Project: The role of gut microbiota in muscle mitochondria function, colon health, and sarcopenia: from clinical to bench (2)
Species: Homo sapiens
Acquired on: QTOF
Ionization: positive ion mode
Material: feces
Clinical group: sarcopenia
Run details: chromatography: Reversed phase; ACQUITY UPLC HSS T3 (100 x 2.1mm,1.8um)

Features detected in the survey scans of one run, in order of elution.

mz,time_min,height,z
284.1,2.04,3.4e2,-
231.2,2.05,1.6e3,-
401.2,2.05,1.3e3,-
129.5,2.05,9.0e2,-
246.1,2.05,4.8e2,-
128.0,2.05,3.1e2,-
202.1,2.06,2.2e3,-
461.2,2.06,1.8e3,-
184.1,2.06,1.7e3,-
90.1,2.06,1.6e3,-
237.2,2.06,1.0e3,-
146.1,2.06,9.6e2,-
234.1,2.06,9.4e2,-
212.1,2.06,9.2e2,-
333.1,2.06,6.9e2,-
196.1,2.06,6.8e2,-
190.1,2.06,6.5e2,-
281.1,2.06,5.2e2,-
279.2,2.06,4.5e2,-
423.2,2.06,4.4e2,-
330.2,2.06,3.8e2,-
305.1,2.06,3.3e2,-
264.1,2.06,3.2e2,-
216.1,2.06,3.0e2,-
301.2,2.07,1.6e3,-
170.1,2.07,7.4e2,-
203.2,2.07,6.9e2,-
172.1,2.07,6.0e2,-
295.1,2.07,3.5e2,-
168.1,2.07,3.4e2,-
111.5,2.07,3.2e2,-
251.1,2.08,1.2e3,-
393.2,2.08,8.9e2,-
299.2,2.08,3.7e2,-
243.1,2.08,1.3e3,-
354.2,2.08,1.1e3,-
84.1,2.08,7.2e2,-
229.2,2.08,6.3e2,-
263.1,2.08,5.2e2,-
315.2,2.08,4.3e2,-
